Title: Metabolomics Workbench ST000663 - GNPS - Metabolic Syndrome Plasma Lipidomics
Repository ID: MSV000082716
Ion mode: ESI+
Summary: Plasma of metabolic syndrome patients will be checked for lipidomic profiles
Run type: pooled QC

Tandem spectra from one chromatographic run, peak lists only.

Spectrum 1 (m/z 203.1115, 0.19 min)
77.0416/3  82.9986/50  101.0091/100  101.9665/3  102.9544/2  111.0016/6  117.0737/2  119.0199/13  143.0186/24  143.0556/46  146.0770/2  159.1032/3  161.0279/8  161.0400/8  161.0685/29  161.0946/4  161.9616/3  180.0193/7  185.1344/8  186.0515/5  186.1189/6  203.1109/19

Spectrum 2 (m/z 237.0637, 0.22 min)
54.9880/3  56.9707/3  71.9550/3  98.9760/100  116.9687/8  116.9847/6  117.0401/3  158.9306/4  158.9958/53  159.0311/25  177.0061/16  177.0406/5  195.0337/11  219.0161/5  219.0535/10

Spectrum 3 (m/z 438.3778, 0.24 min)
59.0617/15  89.0632/10  127.1099/10  127.1211/19  133.0838/35  141.0875/4  143.1089/11  149.0211/22  167.0325/9  177.1184/14  187.9110/7  214.9571/13  239.1477/100  256.9628/78  257.9666/51  261.1456/6  274.9787/24  275.9750/10  315.9713/10  317.9922/19  335.9367/13  336.0117/7  378.0096/14  385.3463/13  403.2414/14  421.2565/7  421.3548/70  438.3740/51

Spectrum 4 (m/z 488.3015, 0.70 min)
74.0986/34  119.0868/47  135.0818/9  281.1404/10  301.9383/10  321.9367/4  381.8919/12  415.2109/8  415.2218/47  488.3078/100

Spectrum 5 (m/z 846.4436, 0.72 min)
119.0856/9  135.0806/3  281.1393/5  415.2110/100  432.2373/46  846.4415/22

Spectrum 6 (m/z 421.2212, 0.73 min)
153.0751/3  154.9358/1  172.9435/1  198.9589/3  214.9552/4  240.9840/3  256.9352/5  257.0022/13  274.9773/3  275.0035/3  275.0287/1  287.1398/3  287.1560/17  293.0260/2  301.0148/6  318.9957/4  334.8986/3  421.2180/100

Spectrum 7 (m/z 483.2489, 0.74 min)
69.0458/16  119.0807/11  119.0910/17  172.9388/12  214.9870/32  232.9675/8  232.9987/20  246.9081/6  256.9352/24  257.0350/12  258.0109/9  274.9958/11  294.9886/6  298.9212/13  316.9364/3  316.9489/7  334.9433/20  337.0431/3  362.9765/7  378.9653/6  380.9219/11  415.2213/47  483.2507/100

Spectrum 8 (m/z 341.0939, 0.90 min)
98.9766/95  130.9321/55  158.9064/45  158.9918/45  165.0700/92  176.9155/16  214.9610/18  219.0515/71  228.0957/36  265.0588/58  280.9432/100

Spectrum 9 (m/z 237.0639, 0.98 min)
71.9531/3  88.9384/3  98.9760/100  116.9705/12  116.9852/9  158.9966/51  159.0332/25  177.0074/12  177.0428/7  195.0352/13  219.0167/5  219.0534/4  219.0899/8

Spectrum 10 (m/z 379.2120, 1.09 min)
71.0870/3  149.0250/11  154.9361/3  172.9454/14  190.9518/3  196.9427/5  198.9240/2  214.9543/100  230.9030/3  230.9245/3  232.9626/23  256.8798/3  256.9648/28  256.9986/8  257.9693/4  258.9389/4  258.9531/5  258.9675/8  274.9815/6  275.0128/18  276.9552/6  298.9896/3  318.0291/2  318.9994/12  319.0221/3  336.9888/5  337.0147/4  370.2756/3

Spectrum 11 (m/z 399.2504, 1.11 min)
98.9791/12  155.0251/3  172.9404/4  174.9414/9  180.9857/3  188.8849/4  190.9408/3  199.0728/36  214.9578/8  219.0775/4  225.0894/5  234.8873/6  234.9911/9  237.0064/4  256.9640/57  274.9630/4  274.9797/5  276.9465/4  276.9805/5  278.9630/4  287.1141/5  295.0551/4  299.1609/29  338.9685/71  339.1437/3  354.9042/10  356.9760/23  399.2479/100

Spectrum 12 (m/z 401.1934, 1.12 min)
88.1148/2  98.9772/1  130.9352/2  133.0609/1  149.0215/1  172.9413/3  214.9542/1  214.9691/1  218.9396/1  236.9314/1  252.8735/2  252.9426/2  260.9571/1  289.0683/5  296.9596/10  296.9782/2  298.9369/2  299.0345/1  301.1456/5  312.9701/2  314.9662/3  322.9583/1  340.9843/2  341.0945/10  356.8824/3  358.9825/1  380.9922/3  401.1917/100

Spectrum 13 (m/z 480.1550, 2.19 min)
73.0487/2  149.0439/11  167.0549/3  191.0008/2  207.0322/32  209.0106/5  223.0634/74  225.0419/18  265.0229/6  266.9982/12  281.0516/100  285.0080/4  297.0829/48  299.0614/16  341.0186/5  355.0687/33  371.0997/37  429.0928/5  445.1223/12  463.1306/28  480.1542/7

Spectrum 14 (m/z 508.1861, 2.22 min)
207.0339/2  223.0584/2  322.0411/8  323.0322/8  361.9048/11  362.0403/3  371.1031/3  377.0908/11  378.0904/3  379.0999/16  385.9160/3  403.8644/25  434.1594/21  435.1500/18  445.1266/12  488.0185/9  490.1971/9  491.2054/6  491.2288/28  508.1815/100

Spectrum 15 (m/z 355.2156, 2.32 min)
59.0534/3  98.9757/3  136.9311/3  149.0234/4  165.0715/4  190.9142/9  199.0708/3  207.0250/3  214.9541/3  216.8973/4  216.9535/3  232.9247/3  234.8986/3  234.9192/4  250.9633/6  252.9078/8  255.1323/3  267.0059/3  279.0755/3  294.9236/7  294.9565/4  295.0239/5  295.1943/100  313.2044/47  319.2589/5  331.2162/4  336.9504/5  338.2132/8

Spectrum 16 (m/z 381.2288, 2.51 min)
154.9328/5  172.9427/53  190.9525/5  200.9721/2  214.9536/19  214.9898/11  216.9321/6  216.9460/3  232.9680/3  232.9996/9  240.9903/3  258.9977/4  260.9219/3  260.9568/20  276.9884/7  278.9356/2  278.9717/8  320.9805/4  321.2107/100  339.2213/28  381.2242/24

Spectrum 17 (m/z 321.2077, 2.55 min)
88.1138/1  98.9764/6  112.9217/1  149.0207/5  154.9315/1  157.0269/1  158.9965/1  172.9432/14  200.9711/11  201.0428/1  218.9411/1  218.9831/3  240.9854/2  258.9949/1  260.9523/3  260.9692/1  261.0305/4  321.2097/100

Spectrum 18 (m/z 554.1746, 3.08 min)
73.0485/3  207.0329/11  223.0639/30  225.0422/6  265.0204/2  266.9986/21  268.9790/4  281.0514/29  285.0109/7  297.0813/7  299.0622/6  341.0162/5  355.0698/90  371.1013/100  429.0898/3  445.1213/2  519.1391/5  537.1505/7  554.1753/17

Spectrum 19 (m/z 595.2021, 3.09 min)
59.0627/82  59.0869/5  324.8856/5  351.0839/5  366.8500/3  370.8562/8  386.8777/5  410.8289/8  414.9485/30  472.8215/9  474.8922/9  488.9595/6  532.8852/3  595.1957/100

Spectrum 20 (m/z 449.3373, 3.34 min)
59.0626/100  149.0367/9  192.9393/10  194.9611/12  196.9664/6  222.9421/8  238.8908/11  238.9531/14  240.9424/10  256.9606/18  264.9485/10  266.9151/6  282.8833/14  284.9374/8  284.9926/7  286.1143/6  300.9800/6  301.0717/6  302.9879/6  324.9360/7  326.9323/17  326.9846/8  327.0102/7  329.0013/8  362.8853/7  363.1111/7  386.9953/20  449.3348/81

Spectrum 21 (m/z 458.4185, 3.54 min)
88.1139/71  155.0300/6  173.0412/11  174.0448/6  285.1672/10  286.1687/6  315.1762/9  346.9385/3  397.2864/8  398.2953/100  416.3120/31  441.3157/18

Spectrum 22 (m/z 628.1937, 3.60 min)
73.0482/5  207.0317/8  223.0644/17  241.0800/6  266.9969/21  281.0496/14  285.0137/4  297.0854/11  341.0220/15  355.0708/100  357.9063/9  360.9258/3  371.1017/100  419.8676/5  429.0862/9  429.1016/4  445.1180/39  445.8137/3  463.8582/3  477.8802/3  479.8012/3  521.8512/4  524.0669/3  525.9036/8  567.9454/3  593.1613/11  611.1701/7  628.1964/47

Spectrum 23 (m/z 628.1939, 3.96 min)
73.0487/3  207.0322/5  223.0633/25  225.0429/3  241.0743/2  266.9987/17  268.9783/3  281.0511/19  285.0086/6  297.0820/8  299.0608/4  341.0174/17  355.0699/100  359.0291/4  371.1008/99  429.0871/17  445.1196/27  593.1558/6  611.1684/4  628.1930/43

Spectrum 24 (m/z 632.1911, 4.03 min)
223.0609/18  224.0631/13  225.0611/28  268.9954/18  269.9960/15  283.0484/20  285.0462/12  299.0862/11  342.0201/11  343.0172/25  345.0107/11  355.0675/23  356.0676/31  357.0671/100  358.0674/44  359.0664/65  371.1005/24  372.1010/24  373.0996/99  374.1001/45  375.0954/62  431.0881/13  433.0825/15  447.1253/11  448.1178/12  449.1206/19  597.1612/13  632.1915/86

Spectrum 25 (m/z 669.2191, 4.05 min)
59.0625/52  413.2706/14  440.9320/7  458.9229/7  485.0485/4  502.8689/8  504.8330/16  669.2108/100

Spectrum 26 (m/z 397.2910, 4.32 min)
57.0737/1  113.1432/1  119.0708/2  149.0259/36  150.0278/20  155.0303/8  173.0423/31  216.9507/9  229.9672/5  234.9626/1  235.8883/2  250.0821/3  256.9641/24  262.1537/6  274.9789/5  276.9332/8  285.1682/29  291.0139/4  303.1789/4  318.9792/1  336.9738/4  337.2044/1  380.2177/19  397.2892/100

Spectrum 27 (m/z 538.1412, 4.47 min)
207.0309/39  209.0173/3  223.0621/100  223.2346/4  225.0427/17  265.0246/6  281.0515/65  297.0845/11  299.0654/18  355.8412/2  415.0343/3  415.8786/4  521.1237/30  521.9006/4  538.1414/30

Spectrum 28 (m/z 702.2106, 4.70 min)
207.0315/2  223.0627/18  225.0414/4  266.9989/12  281.0508/21  285.0127/3  297.0825/9  299.0615/7  315.0872/2  341.0205/28  355.0694/80  359.0273/8  371.0994/57  429.0889/53  445.1219/46  463.1254/3  667.1804/15  702.2114/100

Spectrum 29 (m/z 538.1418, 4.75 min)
73.0482/2  147.0657/3  149.0451/2  207.0299/23  209.0101/4  223.0639/62  225.0405/12  265.0209/5  281.0515/100  297.0826/8  299.0626/25  326.9707/9  400.9854/16  415.0306/13  503.1112/23  521.1153/56  538.1395/26

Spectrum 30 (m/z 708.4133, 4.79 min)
88.1132/19  285.0475/1  355.0723/1  357.0716/1  358.0701/1  359.0764/1  360.0780/1  373.0978/1  374.1033/1  375.0971/1  433.0710/1  433.0924/1  434.0941/1  435.0814/1  448.1192/1  449.1169/1  708.4144/100

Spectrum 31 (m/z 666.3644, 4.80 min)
223.0495/2  279.1155/4  335.1730/3  453.1211/6  509.1862/21  565.2535/9  621.3112/96  666.3663/100

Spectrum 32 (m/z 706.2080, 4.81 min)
223.0627/5  225.0611/9  268.9955/7  281.0526/8  282.0536/8  283.0507/8  341.0187/5  343.0181/16  344.0220/6  345.0135/6  355.0704/9  356.0707/13  357.0674/29  358.0713/15  359.0670/14  371.1001/8  372.1036/9  373.0999/28  374.1005/12  375.0997/12  431.0889/16  432.0893/10  433.0846/12  447.1197/18  448.1169/9  449.1124/14  671.1757/12  706.2079/100

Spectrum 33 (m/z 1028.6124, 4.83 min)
391.2825/2  509.1856/4  565.2462/9  621.3082/100  638.3354/29  1028.6107/10

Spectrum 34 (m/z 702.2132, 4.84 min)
73.0487/3  149.0441/3  207.0318/4  223.0636/20  225.0425/3  266.9987/14  268.9780/2  281.0508/25  285.0089/5  297.0824/13  299.0615/7  315.0932/4  341.0168/43  355.0700/93  359.0291/8  371.1008/80  415.0356/2  429.0886/60  445.1201/55  463.1302/3  503.1053/3  519.1378/5  651.1458/2  667.1736/15  685.1838/3  702.2115/100

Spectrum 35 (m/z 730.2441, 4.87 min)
177.1326/2  184.0721/2  477.8422/2  563.8632/8  667.9500/11  730.2383/100

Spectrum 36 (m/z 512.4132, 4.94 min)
122.0813/22  177.1140/11  327.2029/100  347.9126/29

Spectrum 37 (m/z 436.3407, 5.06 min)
71.0842/6  102.1270/3  127.1441/8  149.0245/100  167.0408/13  183.0168/18  256.9753/22  271.9473/22  271.9787/6  289.9869/19  315.9730/24  391.2850/87  419.3234/85  436.3360/68

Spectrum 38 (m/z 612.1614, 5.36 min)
207.0325/12  209.0114/2  223.0640/32  225.0429/6  265.0203/3  266.9996/6  268.9813/2  281.0509/100  285.0114/2  297.0830/68  299.0615/35  355.0700/93  371.1024/7  373.0806/10  595.1339/22  612.1636/57

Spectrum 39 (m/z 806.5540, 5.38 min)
184.0744/24  222.0910/1  240.1035/1  354.1264/1  399.2561/1  414.2678/1  414.2905/1  415.2064/3  416.2129/1  416.2706/1  537.3414/1  550.3409/2  550.3527/3  578.3809/1  606.4108/1  621.4415/1  623.4780/1  623.5172/1  632.4355/1  650.4243/1  660.4552/1  661.4669/26  690.4648/2  693.4453/1  693.4623/1  706.4735/2  760.5471/3  806.5566/100

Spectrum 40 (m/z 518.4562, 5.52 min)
87.0445/1  88.1137/57  133.0892/2  149.0231/3  167.0744/2  195.0378/3  239.1473/2  271.2607/2  291.9087/2  295.9021/2  328.0000/3  371.2531/4  399.2725/15  414.2784/4  421.3302/3  421.3524/10  421.3682/2  431.3463/18  431.3673/4  438.3737/21  448.1421/4  458.0596/4  458.2953/4  482.2955/3  483.3802/4  518.4553/100

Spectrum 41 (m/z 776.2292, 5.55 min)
149.0447/2  207.0318/2  221.0847/2  223.0636/9  266.9993/7  268.9773/1  281.0517/21  285.0094/3  297.0828/9  299.0614/5  341.0185/21  355.0705/59  359.0280/4  371.1014/56  389.1110/3  415.0367/4  429.0889/31  445.1198/32  503.1067/22  519.1381/7  725.1640/1  741.1918/22  776.2315/100

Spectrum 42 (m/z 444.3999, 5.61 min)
102.1285/2  121.1000/8  139.1111/14  139.1219/3  149.0913/3  172.9451/5  185.1184/100  203.1275/15  219.9223/3  235.9790/4  297.2494/15  297.9752/6  315.1738/4  315.2545/29  425.9897/8  427.3786/86  444.4037/15

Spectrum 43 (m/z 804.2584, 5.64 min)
184.0795/9  413.2714/100  697.1110/5  804.2484/53

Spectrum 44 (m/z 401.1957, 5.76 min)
218.9328/3  289.0700/12  338.9832/8  341.1107/6  371.2679/22  401.1916/100

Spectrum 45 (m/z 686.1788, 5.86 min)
73.0500/4  207.0329/5  223.0576/4  223.0690/8  266.9917/3  267.0047/4  268.9819/5  281.0536/12  297.0821/5  341.0141/18  341.0342/3  355.0713/100  359.0311/3  371.1023/64  373.0895/4  429.0931/16  445.1148/7  447.1180/8  669.1349/4  686.1735/75

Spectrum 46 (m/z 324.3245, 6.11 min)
98.9788/2  113.0574/1  160.0356/4  279.1046/8  307.2468/12  324.3289/100

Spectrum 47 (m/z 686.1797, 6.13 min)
207.0323/3  223.0634/10  267.0005/10  268.9822/3  281.0515/23  285.0095/3  297.0805/9  299.0614/4  341.0172/5  355.0692/100  371.1012/71  373.0802/5  429.0897/12  669.1505/4  686.1818/67

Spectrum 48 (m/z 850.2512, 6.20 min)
221.0837/2  223.0634/6  266.9989/6  281.0513/14  285.0095/2  297.0810/7  299.0615/3  341.0182/16  355.0702/65  359.0281/3  371.1016/49  415.0362/3  429.0883/26  445.1201/30  463.1310/1  503.1065/9  519.1387/5  577.1260/4  815.2116/23  850.2496/100

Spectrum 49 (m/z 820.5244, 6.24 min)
162.9575/2  459.2513/2  502.3140/1  576.5117/1  621.4904/7  637.4367/1  637.4617/1  721.4475/1  722.4733/1  745.4809/6  761.4441/12  761.4665/4  780.5504/4  780.5729/2  781.5551/11  782.5654/1  789.5402/1  798.5532/3  804.5399/3  820.5209/100

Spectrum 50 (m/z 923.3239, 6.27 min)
88.1141/17  90.0942/1  750.0638/4  780.5532/17  781.5452/4  805.5659/13  893.0229/14  901.0630/18  920.4344/5  923.3240/100

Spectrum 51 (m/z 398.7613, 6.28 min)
86.0961/4  125.0006/4  163.0189/8  221.0850/3  295.1983/3  319.1952/100  337.2107/22  398.7644/20
